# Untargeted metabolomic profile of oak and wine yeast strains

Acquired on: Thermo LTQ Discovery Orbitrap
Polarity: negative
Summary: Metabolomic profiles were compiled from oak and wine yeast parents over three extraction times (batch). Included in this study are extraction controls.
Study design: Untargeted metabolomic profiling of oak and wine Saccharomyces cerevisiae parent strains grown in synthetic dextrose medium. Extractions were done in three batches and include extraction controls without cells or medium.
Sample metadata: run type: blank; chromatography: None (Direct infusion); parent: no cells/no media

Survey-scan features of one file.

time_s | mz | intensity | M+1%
2 | 657.149 | 1.8e5 | -
2 | 656.980 | 2.6e5 | -
2 | 72.997 | 5.2e4 | -
3 | 164.140 | 1.1e5 | -
3 | 72.920 | 6.7e4 | -
3 | 72.923 | 5.0e4 | -
3 | 163.988 | 2.7e4 | -
4 | 656.187 | 2.3e5 | -
4 | 72.908 | 7.3e4 | -
4 | 164.058 | 5.2e4 | -
4 | 164.014 | 4.2e4 | -
4 | 72.906 | 3.6e4 | -
4 | 326.522 | 2.2e5 | -
4 | 448.275 | 2.9e4 | -
5 | 656.741 | 3.5e5 | -
5 | 298.914 | 4.2e4 | -
5 | 656.351 | 3.8e5 | -
5 | 656.569 | 3.5e5 | -
5 | 656.532 | 3.1e5 | -
5 | 164.090 | 9.4e4 | -
5 | 72.931 | 5.8e4 | -
5 | 206.912 | 3.3e4 | -
6 | 656.303 | 2.5e5 | -
6 | 164.116 | 7.0e4 | -
6 | 138.942 | 3.7e4 | -
6 | 118.943 | 3.5e4 | -
6 | 656.614 | 4.1e5 | -
6 | 656.441 | 2.5e5 | -
6 | 656.215 | 1.7e5 | -
6 | 164.098 | 1.5e5 | -
6 | 72.938 | 8.3e4 | -
6 | 164.152 | 6.6e4 | -
6 | 139.008 | 3.9e4 | -
7 | 656.139 | 4.0e5 | -
7 | 72.929 | 7.2e4 | -
7 | 164.034 | 6.1e4 | -
7 | 326.557 | 1.7e5 | -
7 | 164.094 | 7.5e4 | -
7 | 326.581 | 4.6e4 | -
7 | 171.103 | 3.3e4 | -
7 | 419.349 | 3.1e4 | -
8 | 326.516 | 5.7e4 | -
8 | 72.991 | 5.2e4 | -
8 | 316.879 | 4.6e4 | -
8 | 182.932 | 3.2e4 | -
8 | 656.668 | 2.8e5 | -
8 | 656.992 | 2.6e5 | -
8 | 656.289 | 1.8e5 | -
9 | 656.458 | 3.1e5 | -
9 | 656.246 | 2.9e5 | -
9 | 164.101 | 1.0e5 | -
9 | 72.921 | 5.7e4 | -
9 | 241.218 | 5.2e4 | -
9 | 224.029 | 4.4e4 | -
9 | 149.010 | 4.2e4 | -
9 | 271.229 | 3.8e4 | -
9 | 72.910 | 3.7e4 | -
9 | 656.678 | 4.5e5 | -
9 | 326.541 | 2.1e5 | -
9 | 164.155 | 1.2e5 | -
9 | 297.048 | 9.1e4 | -
9 | 199.171 | 6.4e4 | -
9 | 299.260 | 5.6e4 | -
9 | 91.023 | 2.9e4 | -
9 | 299.203 | 2.5e4 | -
10 | 227.202 | 4.2e6 | 15
10 | 164.080 | 1.2e5 | -
10 | 388.156 | 1.1e5 | 39
10 | 72.945 | 6.6e4 | -
10 | 257.151 | 5.4e4 | -
10 | 343.171 | 4.3e4 | -
10 | 370.236 | 3.6e4 | -
10 | 83.050 | 3.0e4 | -
10 | 283.265 | 3.4e6 | 19
10 | 255.234 | 3.4e6 | 14
10 | 223.029 | 2.4e5 | -
10 | 677.499 | 2.4e5 | 44
10 | 657.034 | 2.3e5 | -
10 | 451.330 | 1.1e5 | 42
10 | 657.102 | 8.7e4 | -
10 | 72.978 | 7.7e4 | -
10 | 205.160 | 7.7e4 | -
10 | 297.244 | 7.1e4 | -
10 | 164.233 | 6.6e4 | -
10 | 164.215 | 5.9e4 | -
10 | 164.239 | 5.7e4 | -
10 | 339.201 | 4.8e4 | -
10 | 72.996 | 4.0e4 | -
10 | 258.895 | 3.8e4 | -
10 | 250.145 | 3.5e4 | -
11 | 326.530 | 1.3e5 | -
11 | 298.944 | 7.9e4 | -
11 | 325.185 | 6.2e4 | -
11 | 269.213 | 5.9e4 | -
11 | 311.169 | 5.8e4 | -
11 | 168.964 | 5.2e4 | -
11 | 165.042 | 4.8e4 | -
11 | 485.717 | 4.5e4 | -
11 | 113.059 | 4.2e4 | -
11 | 321.211 | 3.2e4 | -
11 | 164.036 | 5.6e4 | -
11 | 265.149 | 5.5e4 | -
11 | 72.901 | 4.9e4 | -
11 | 72.907 | 4.8e4 | -
12 | 656.225 | 4.2e5 | -
12 | 656.262 | 3.3e5 | -
12 | 656.387 | 3.2e5 | -
12 | 656.102 | 1.3e5 | -
12 | 164.052 | 1.1e5 | -
12 | 164.048 | 1.0e5 | -
12 | 164.057 | 8.8e4 | -
12 | 72.912 | 6.6e4 | -
12 | 72.903 | 6.2e4 | -
12 | 164.024 | 5.7e4 | -
12 | 282.252 | 3.0e4 | -
12 | 656.157 | 2.5e5 | 121
12 | 108.997 | 2.3e5 | -
12 | 656.206 | 2.0e5 | -
12 | 164.090 | 9.0e4 | -
12 | 164.042 | 4.7e4 | -
12 | 81.635 | 3.3e4 | -
12 | 164.164 | 1.2e5 | -
13 | 656.335 | 3.4e5 | -
13 | 656.353 | 3.3e5 | 101
13 | 164.086 | 1.0e5 | -
13 | 279.164 | 4.6e4 | -
13 | 100.986 | 3.4e4 | -
13 | 356.847 | 2.5e4 | -
13 | 326.557 | 1.9e5 | -
13 | 164.207 | 1.1e5 | -
13 | 164.229 | 1.0e5 | -
13 | 164.223 | 8.7e4 | -
13 | 164.192 | 8.5e4 | -
13 | 72.987 | 7.7e4 | -
13 | 72.992 | 5.1e4 | -
13 | 72.984 | 3.7e4 | -
13 | 151.044 | 2.7e4 | -
14 | 656.757 | 3.5e5 | -
14 | 657.030 | 2.5e5 | -
14 | 657.160 | 1.3e5 | -
14 | 72.969 | 6.2e4 | -
14 | 164.277 | 6.1e4 | -
14 | 73.003 | 5.1e4 | -
14 | 73.016 | 5.0e4 | -
14 | 699.419 | 4.4e4 | -
14 | 164.271 | 3.6e4 | -
14 | 164.284 | 2.9e4 | -
14 | 656.719 | 3.3e5 | -
14 | 656.892 | 2.9e5 | -
14 | 164.175 | 9.0e4 | -
14 | 164.216 | 9.0e4 | -
14 | 164.211 | 7.5e4 | -
14 | 72.979 | 6.4e4 | -
14 | 164.199 | 6.2e4 | -
15 | 164.185 | 9.7e4 | -
15 | 657.120 | 9.6e4 | -
15 | 72.977 | 8.6e4 | -
15 | 164.151 | 6.5e4 | -
15 | 657.179 | 8.6e4 | -
15 | 164.159 | 8.3e4 | -
15 | 657.239 | 7.8e4 | -
15 | 72.959 | 6.8e4 | -
15 | 485.708 | 4.8e4 | -
15 | 200.945 | 4.8e4 | -
16 | 656.365 | 4.3e5 | -
16 | 656.258 | 2.7e5 | -
16 | 164.153 | 1.0e5 | -
16 | 164.078 | 9.1e4 | -
16 | 72.955 | 7.2e4 | -
16 | 72.925 | 6.1e4 | -
16 | 72.924 | 5.8e4 | -
16 | 318.889 | 3.4e4 | -
16 | 656.454 | 4.6e5 | -
16 | 72.927 | 7.3e4 | -
16 | 72.934 | 6.4e4 | -
16 | 416.843 | 4.8e4 | -
16 | 322.888 | 4.2e4 | -
16 | 75.963 | 3.0e4 | -
17 | 656.766 | 4.1e5 | -
17 | 72.962 | 8.5e4 | -
17 | 164.124 | 8.4e4 | -
17 | 164.189 | 8.4e4 | -
17 | 164.168 | 7.8e4 | -
17 | 72.972 | 6.5e4 | -
17 | 164.202 | 6.0e4 | -
17 | 72.982 | 3.5e4 | -
17 | 656.295 | 2.1e5 | -
17 | 164.111 | 1.3e5 | -
17 | 164.136 | 9.5e4 | -
17 | 164.140 | 8.5e4 | -
18 | 94.981 | 2.3e6 | -
18 | 164.094 | 9.3e4 | -
18 | 655.885 | 5.3e4 | -
18 | 679.322 | 5.2e4 | -
18 | 321.212 | 4.6e4 | -
18 | 400.870 | 4.4e4 | -
18 | 72.945 | 3.0e4 | -
18 | 656.435 | 3.4e5 | -
18 | 336.900 | 2.4e4 | -
19 | 656.501 | 3.7e5 | -
